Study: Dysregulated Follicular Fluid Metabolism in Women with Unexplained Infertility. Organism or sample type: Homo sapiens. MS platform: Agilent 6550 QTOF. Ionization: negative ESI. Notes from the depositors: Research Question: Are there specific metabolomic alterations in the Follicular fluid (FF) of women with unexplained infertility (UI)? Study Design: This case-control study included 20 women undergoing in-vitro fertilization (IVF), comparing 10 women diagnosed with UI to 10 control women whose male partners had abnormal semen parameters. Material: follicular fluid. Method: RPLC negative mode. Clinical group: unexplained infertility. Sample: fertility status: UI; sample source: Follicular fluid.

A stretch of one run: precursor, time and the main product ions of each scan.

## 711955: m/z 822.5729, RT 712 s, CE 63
#Mass, Relative
168.0127, 6
168.0421, 100
169.0436, 5
170.0474, 8
224.0663, 6
255.2306, 6
279.2324, 64
280.2340, 19
281.2468, 71
282.2473, 17
283.2626, 68
284.2659, 10
309.2781, 5

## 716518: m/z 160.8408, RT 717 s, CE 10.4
#Mass, Relative
113.0215, 23
118.0400, 13
118.9876, 14
119.0146, 25
119.0329, 43
142.9754, 25
143.8609, 6
159.0304, 12
160.8378, 100

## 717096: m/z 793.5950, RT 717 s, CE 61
#Mass, Relative
168.0420, 100
169.0450, 5
255.2311, 29
256.2355, 6
279.2321, 8
281.2467, 46
282.2476, 8
283.2620, 8

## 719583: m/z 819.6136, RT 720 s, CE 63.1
#Mass, Relative
168.0421, 100
169.0447, 4
279.2316, 44
280.2342, 6
281.2471, 16
283.2628, 25

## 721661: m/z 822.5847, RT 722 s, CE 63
#Mass, Relative
168.0421, 100
169.0434, 6
255.2327, 4
279.2299, 19
280.2339, 10
281.2459, 39
282.2496, 9
283.2630, 25
284.2662, 8

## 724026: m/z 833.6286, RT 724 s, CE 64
#Mass, Relative
168.0417, 100

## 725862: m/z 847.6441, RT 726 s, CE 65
#Mass, Relative
168.0419, 100

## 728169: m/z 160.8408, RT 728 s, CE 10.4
#Mass, Relative
117.0395, 5
118.0292, 73
119.0145, 35
120.0158, 35
129.0333, 58
160.8370, 100

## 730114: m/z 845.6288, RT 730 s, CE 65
#Mass, Relative
168.0420, 100

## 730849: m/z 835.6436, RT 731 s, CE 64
#Mass, Relative
168.0424, 100
169.0435, 4

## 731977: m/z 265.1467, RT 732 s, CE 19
#Mass, Relative
111.0431, 12
118.0208, 9
119.0143, 13
147.0091, 23
148.0124, 10
156.9895, 21
168.9909, 11
175.9866, 8
178.9906, 30
187.1329, 10
207.0924, 8
216.9872, 16
245.9861, 8
265.1470, 100

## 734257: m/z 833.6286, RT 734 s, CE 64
#Mass, Relative
168.0419, 100

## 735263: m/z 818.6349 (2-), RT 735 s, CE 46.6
#Mass, Relative
168.0419, 100
279.2314, 35
280.2340, 6
283.2630, 14
769.6202, 25
770.6235, 11
771.6360, 40

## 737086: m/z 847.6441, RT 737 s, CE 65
#Mass, Relative
168.0421, 100
169.0447, 6

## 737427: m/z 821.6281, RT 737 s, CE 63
#Mass, Relative
168.0424, 100
169.0458, 4
279.2321, 6
281.2465, 12
283.2610, 8

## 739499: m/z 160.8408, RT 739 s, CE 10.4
#Mass, Relative
113.9896, 14
118.0281, 76
133.0099, 19
142.9249, 18
142.9393, 5
142.9933, 13
144.9728, 13
160.8421, 100

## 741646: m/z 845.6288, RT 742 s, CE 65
#Mass, Relative
168.0420, 100

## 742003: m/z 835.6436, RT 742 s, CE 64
#Mass, Relative
168.0421, 100

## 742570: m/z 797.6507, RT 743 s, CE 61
#Mass, Relative
168.0417, 100
169.0447, 6

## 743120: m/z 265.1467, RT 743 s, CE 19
#Mass, Relative
116.9953, 15
128.9929, 11
147.0044, 10
156.9940, 9
178.9932, 15
180.9876, 8
216.9875, 48
217.9904, 9
226.9893, 17
244.9834, 26
246.9961, 24
248.9703, 13
248.9910, 9
265.1464, 100

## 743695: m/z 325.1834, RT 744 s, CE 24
#Mass, Relative
149.0960, 14
162.9989, 7
170.0059, 8
170.9874, 9
183.0109, 51
184.0180, 9
229.0133, 6
238.0499, 6
240.9877, 9
261.0295, 9
266.9709, 8
304.9933, 6
306.9861, 6
325.1823, 100

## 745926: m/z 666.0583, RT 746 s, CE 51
#Mass, Relative
179.0076, 17
184.0379, 67
185.0442, 21
221.0599, 16
248.0457, 16
249.0545, 35
359.0000, 54
395.9834, 18
480.9999, 17
543.0400, 19
620.0652, 65
621.0703, 16
636.0583, 24
666.0612, 100

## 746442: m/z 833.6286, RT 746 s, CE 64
#Mass, Relative
168.0417, 100
169.0449, 5

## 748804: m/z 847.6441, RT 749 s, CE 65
#Mass, Relative
168.0425, 100

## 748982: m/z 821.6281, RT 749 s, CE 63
#Mass, Relative
168.0420, 100
169.0464, 4
279.2301, 5
281.2476, 8
283.2614, 5

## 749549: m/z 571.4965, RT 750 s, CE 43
#Mass, Relative
130.9889, 68
131.0099, 95
153.0166, 69
156.9845, 79
187.0569, 97
220.9870, 75
265.0121, 74
273.0134, 85
305.0237, 71
340.9754, 98
344.0122, 100
376.9788, 71
378.9733, 78
398.9867, 84

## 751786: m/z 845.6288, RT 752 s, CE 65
#Mass, Relative
168.0420, 100

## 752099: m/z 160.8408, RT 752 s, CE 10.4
#Mass, Relative
103.9138, 11
119.0085, 8
119.0412, 8
142.9895, 38
160.8409, 100

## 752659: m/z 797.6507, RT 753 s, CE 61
#Mass, Relative
168.0411, 100
169.0452, 7
255.2303, 5

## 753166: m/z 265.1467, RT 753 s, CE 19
#Mass, Relative
121.0288, 9
130.9935, 10
144.9886, 10
147.0067, 14
154.9924, 10
179.0345, 9
185.9824, 9
216.9876, 14
218.9883, 11
228.9840, 11
245.0024, 16
246.9842, 11
246.9969, 10
265.1460, 100

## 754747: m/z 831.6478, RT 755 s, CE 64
#Mass, Relative
168.0419, 100

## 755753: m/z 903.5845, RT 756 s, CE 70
#Mass, Relative
116.9845, 14
144.8691, 15
168.0416, 100
169.0445, 11
204.9884, 12
279.2290, 16
398.9839, 12
402.9821, 16
448.9876, 11
452.9957, 11
454.9711, 11
472.9976, 12
500.9769, 17
524.9675, 12

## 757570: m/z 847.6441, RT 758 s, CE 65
#Mass, Relative
168.0421, 100
169.0447, 6

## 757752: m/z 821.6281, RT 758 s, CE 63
#Mass, Relative
168.0420, 100
169.0449, 7
279.2297, 4
281.2462, 4

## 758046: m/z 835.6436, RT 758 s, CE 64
#Mass, Relative
168.0419, 100
169.0453, 4

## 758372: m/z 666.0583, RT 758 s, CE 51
#Mass, Relative
184.0398, 78
221.0574, 18
249.0544, 20
358.9967, 23
360.0009, 8
438.9806, 7
487.0341, 11
515.0397, 10
543.0370, 7
620.0627, 37
621.0557, 11
623.0692, 7
636.0626, 11
666.0580, 100

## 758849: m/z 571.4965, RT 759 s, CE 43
#Mass, Relative
148.0248, 60
244.9815, 100
257.0012, 62
276.9797, 73
310.9862, 87
328.9763, 59
352.9890, 66
358.9819, 87
368.9729, 94
371.9743, 57
378.9853, 61
390.9801, 58
407.0245, 62
415.0014, 67

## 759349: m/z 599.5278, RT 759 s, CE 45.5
#Mass, Relative
125.0921, 52
167.0089, 64
188.9876, 53
192.9872, 69
208.9849, 63
278.9795, 58
302.9858, 77
303.9709, 54
310.0005, 63
340.9850, 57
376.9821, 100
396.9868, 59
415.9876, 65
421.9182, 64

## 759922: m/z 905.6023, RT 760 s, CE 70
#Mass, Relative
121.0948, 12
146.8667, 13
168.0094, 12
168.0425, 100
168.9857, 13
169.0449, 13
205.0676, 12
264.9751, 17
367.3606, 19
396.9834, 13
509.9765, 12
512.9858, 12
546.9749, 12
628.0185, 17

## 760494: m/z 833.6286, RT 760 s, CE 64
#Mass, Relative
168.0417, 100
169.0437, 4

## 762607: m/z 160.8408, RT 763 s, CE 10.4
#Mass, Relative
114.9993, 21
120.9786, 28
129.8717, 29
143.8647, 9
160.8402, 100

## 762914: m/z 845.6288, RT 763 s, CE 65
#Mass, Relative
168.0422, 100

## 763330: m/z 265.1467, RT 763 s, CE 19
#Mass, Relative
116.9937, 17
146.8663, 12
147.0090, 23
148.9839, 15
162.9709, 11
166.9908, 12
178.9899, 16
216.9867, 31
224.9951, 11
229.8798, 11
244.9824, 18
244.9963, 11
248.9908, 13
265.1468, 100

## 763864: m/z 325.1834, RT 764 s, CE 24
#Mass, Relative
149.0952, 10
154.9923, 8
183.0111, 43
184.0164, 9
190.9894, 6
197.0242, 6
240.9895, 10
242.9849, 14
266.9910, 6
267.0052, 6
304.9923, 6
306.9799, 10
307.0018, 8
325.1843, 100

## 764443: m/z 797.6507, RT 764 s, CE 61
#Mass, Relative
168.0420, 100
169.0418, 7

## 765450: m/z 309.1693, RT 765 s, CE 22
#Mass, Relative
149.0958, 19
178.9922, 8
183.0105, 100
184.0166, 30
197.0230, 10
204.9890, 20
240.9855, 9
250.9897, 8
252.9875, 20
270.9929, 9
272.9868, 11
288.9904, 11
290.9840, 28
309.1674, 24

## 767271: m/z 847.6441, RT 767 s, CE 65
#Mass, Relative
168.0419, 100

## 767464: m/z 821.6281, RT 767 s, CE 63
#Mass, Relative
168.0420, 100
169.0428, 4
283.2635, 6

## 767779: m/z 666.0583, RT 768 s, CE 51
#Mass, Relative
100.9328, 17
125.0957, 15
184.0399, 100
185.0416, 14
221.0594, 41
231.0381, 13
249.0529, 20
340.9866, 14
358.9986, 51
359.9987, 20
516.0566, 17
620.0653, 42
621.0597, 25
666.0566, 96

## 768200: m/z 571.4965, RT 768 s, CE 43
#Mass, Relative
123.0031, 69
188.9975, 74
248.9835, 72
259.0035, 62
274.9951, 74
290.9966, 60
334.9909, 64
338.0219, 59
352.9822, 100
376.9790, 86
379.0035, 67
406.9767, 74
408.9693, 82
414.9656, 63

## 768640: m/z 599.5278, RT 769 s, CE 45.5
#Mass, Relative
168.9856, 75
192.9992, 66
198.0633, 75
268.9830, 97
298.9920, 79
340.9788, 100
352.9879, 84
358.9832, 83
376.9658, 86
386.9873, 97
397.9761, 73
402.9655, 82
404.9757, 67
411.9648, 75

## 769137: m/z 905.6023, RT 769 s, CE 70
#Mass, Relative
168.0417, 100
202.9934, 9
232.9837, 12
255.9857, 9
279.2319, 10
306.9926, 9
322.9951, 8
326.9907, 11
384.9642, 8
386.9901, 9
432.9857, 10
558.9543, 8
572.9960, 10
582.9685, 10

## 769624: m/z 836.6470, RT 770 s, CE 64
#Mass, Relative
168.0416, 100
169.0455, 16

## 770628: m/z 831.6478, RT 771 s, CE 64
#Mass, Relative
168.0417, 100

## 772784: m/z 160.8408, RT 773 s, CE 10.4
#Mass, Relative
103.0000, 15
108.9825, 69
118.0288, 54
118.9919, 97
142.9892, 100
160.8414, 98

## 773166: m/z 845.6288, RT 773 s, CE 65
#Mass, Relative
168.0420, 100

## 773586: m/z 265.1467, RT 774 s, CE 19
#Mass, Relative
116.9945, 11
147.0088, 10
152.0856, 8
178.9927, 16
197.9910, 13
206.9835, 13
216.9875, 28
217.9890, 9
226.9864, 8
228.9857, 15
244.9812, 18
246.9965, 8
248.9971, 15
265.1463, 100

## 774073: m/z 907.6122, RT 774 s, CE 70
#Mass, Relative
149.0604, 28
162.9710, 23
168.0401, 100
183.0073, 23
216.9857, 31
231.1808, 25
303.2281, 27
364.9872, 25
423.9961, 26
458.9884, 24
475.9801, 27
506.9837, 29
522.9745, 28
548.9818, 30

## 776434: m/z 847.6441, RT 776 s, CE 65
#Mass, Relative
168.0423, 100

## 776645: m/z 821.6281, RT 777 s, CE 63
#Mass, Relative
168.0419, 100
169.0454, 5
279.2312, 5

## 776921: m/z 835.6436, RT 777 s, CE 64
#Mass, Relative
168.0421, 100

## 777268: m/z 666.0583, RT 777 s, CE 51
#Mass, Relative
184.0405, 74
221.0602, 36
236.9338, 14
248.0470, 13
249.0521, 16
358.9981, 28
359.9983, 14
384.9983, 13
401.9964, 14
464.9769, 14
515.0369, 16
620.0604, 54
621.0729, 22
666.0576, 100

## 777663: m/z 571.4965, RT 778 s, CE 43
#Mass, Relative
155.0111, 68
188.9959, 55
202.9885, 64
216.9883, 64
250.9912, 72
282.9798, 100
296.9627, 56
302.9855, 72
303.0077, 65
307.9797, 55
314.9886, 54
328.9821, 79
376.9838, 63
512.9467, 64

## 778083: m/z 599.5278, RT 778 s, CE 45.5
#Mass, Relative
152.9922, 34
168.9880, 36
187.0945, 55
192.9854, 51
248.9988, 49
280.9753, 34
326.9768, 37
334.9960, 53
352.9915, 55
376.9791, 100
377.9865, 34
383.9748, 35
455.9283, 35
500.9828, 35

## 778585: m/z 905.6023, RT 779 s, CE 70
#Mass, Relative
107.0406, 10
135.0700, 11
168.0419, 100
192.9896, 10
228.9862, 11
248.7436, 11
266.9861, 15
279.2351, 10
359.9823, 10
361.0263, 10
367.3463, 9
396.9638, 9
458.9238, 11
506.9900, 9

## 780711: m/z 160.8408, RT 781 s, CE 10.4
#Mass, Relative
118.0057, 21
120.0423, 37
140.9891, 19
160.8390, 100

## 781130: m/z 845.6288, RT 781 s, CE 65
#Mass, Relative
168.0421, 100

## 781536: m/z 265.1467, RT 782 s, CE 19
#Mass, Relative
121.0285, 15
140.9944, 11
166.9918, 14
178.9950, 11
188.9992, 11
198.9978, 18
216.9880, 38
222.9833, 10
226.9949, 10
244.9839, 34
246.9762, 10
247.0154, 12
248.9932, 10
265.1472, 100

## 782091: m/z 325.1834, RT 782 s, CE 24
#Mass, Relative
120.9901, 7
149.0957, 10
178.9925, 16
183.0099, 63
197.0262, 14
198.9986, 7
238.0526, 9
240.9872, 12
242.9855, 18
264.9910, 8
266.9864, 9
304.9840, 11
306.9850, 17
325.1814, 100

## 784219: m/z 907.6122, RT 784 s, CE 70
#Mass, Relative
149.0021, 24
154.8810, 20
154.9862, 19
168.0408, 100
244.9834, 18
294.9802, 23
366.9465, 23
377.9740, 20
405.0322, 21
443.9851, 20
505.0005, 17
531.9499, 23
531.9764, 20
608.9758, 18

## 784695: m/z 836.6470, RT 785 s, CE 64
#Mass, Relative
168.0417, 100

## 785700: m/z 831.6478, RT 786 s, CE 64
#Mass, Relative
168.0419, 100

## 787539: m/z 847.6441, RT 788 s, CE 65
#Mass, Relative
168.0427, 100

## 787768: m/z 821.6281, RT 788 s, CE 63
#Mass, Relative
168.0418, 100
169.0433, 6

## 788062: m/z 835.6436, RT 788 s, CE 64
#Mass, Relative
168.0417, 100
169.0446, 6

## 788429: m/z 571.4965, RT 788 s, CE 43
#Mass, Relative
168.9898, 55
175.0545, 55
202.9853, 56
264.9886, 58
314.9873, 100
337.0070, 78
348.9956, 72
351.0080, 57
364.9484, 61
390.9751, 69
414.9778, 73
426.9729, 68
445.9755, 60
455.0135, 61

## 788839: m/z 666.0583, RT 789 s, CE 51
#Mass, Relative
184.0403, 61
185.0426, 15
187.0957, 20
221.0603, 21
248.0429, 14
249.0552, 16
358.9970, 48
359.9968, 16
384.9945, 18
487.0371, 14
543.0373, 13
620.0608, 24
621.0563, 15
666.0580, 100

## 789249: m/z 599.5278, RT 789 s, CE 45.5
#Mass, Relative
112.9837, 53
192.9882, 53
266.9880, 100
298.9981, 48
316.9794, 49
340.9937, 63
352.9871, 58
369.0029, 52
376.9874, 77
378.9842, 55
386.9786, 63
392.9812, 49
396.9892, 63
509.8901, 53

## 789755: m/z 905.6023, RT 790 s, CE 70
#Mass, Relative
142.9933, 11
168.0419, 100
211.9587, 12
264.9891, 18
278.9820, 12
290.9785, 15
334.9778, 21
353.9853, 13
373.0074, 11
374.9954, 11
414.9805, 12
474.9790, 12
476.9695, 12
540.0036, 11

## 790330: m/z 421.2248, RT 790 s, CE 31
#Mass, Relative
232.9984, 32
256.9774, 38
266.9873, 67
278.9890, 100
279.9870, 44
288.9928, 47
290.9861, 52
296.9803, 34
298.9933, 56
382.9947, 38
384.9756, 44
400.9855, 36
402.9755, 42
404.9763, 44

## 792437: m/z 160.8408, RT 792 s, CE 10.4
#Mass, Relative
116.9971, 10
140.9948, 14
143.9957, 6
160.8400, 100

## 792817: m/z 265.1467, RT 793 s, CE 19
#Mass, Relative
116.9915, 14
121.0289, 22
132.9863, 9
147.0093, 21
178.9901, 34
199.9657, 9
202.9947, 11
216.9874, 32
218.9870, 16
220.9821, 10
228.9903, 11
244.9822, 20
247.0003, 12
265.1452, 100

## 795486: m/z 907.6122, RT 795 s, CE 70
#Mass, Relative
110.9914, 20
168.0426, 100
169.0428, 20
216.9881, 16
222.9764, 17
256.9850, 19
266.9869, 21
278.9821, 17
390.9789, 29
400.9708, 16
432.9749, 16
440.9977, 17
505.0010, 17
523.0175, 20

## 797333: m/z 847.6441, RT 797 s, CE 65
#Mass, Relative
168.0422, 100
169.0449, 4

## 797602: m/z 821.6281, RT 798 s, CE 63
#Mass, Relative
168.0416, 100
279.2316, 6

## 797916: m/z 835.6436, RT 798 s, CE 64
#Mass, Relative
168.0413, 100
169.0447, 10

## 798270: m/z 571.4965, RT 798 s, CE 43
#Mass, Relative
108.9896, 40
115.1459, 100
118.9914, 31
192.9894, 47
240.9877, 33
305.0196, 32
314.9912, 44
320.9962, 32
328.9811, 36
358.9952, 38
364.9775, 45
386.9550, 31
432.9913, 46
466.9684, 54

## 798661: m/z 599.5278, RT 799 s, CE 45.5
#Mass, Relative
125.0841, 43
128.9930, 39
188.9944, 45
221.0031, 39
221.1198, 56
306.9558, 44
334.9931, 42
338.9411, 43
354.9791, 52
376.9792, 100
390.9772, 78
396.9867, 83
402.9765, 48
474.1444, 39

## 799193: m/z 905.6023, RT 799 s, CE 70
#Mass, Relative
146.8637, 22
149.0948, 13
168.0184, 10
168.0423, 100
220.9821, 11
228.9942, 10
272.9894, 15
328.9823, 14
398.0117, 10
428.9982, 13
454.9786, 10
469.0244, 10
485.9860, 11
503.0118, 10

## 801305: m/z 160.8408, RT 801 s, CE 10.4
#Mass, Relative
160.8409, 100

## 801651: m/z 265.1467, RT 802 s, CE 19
#Mass, Relative
116.9926, 11
119.0136, 10
121.0289, 21
147.0067, 41
154.9890, 13
174.1032, 10
179.0718, 15
204.9898, 12
206.9831, 12
216.9897, 34
226.9903, 20
240.9872, 15
248.9926, 23
265.1459, 100
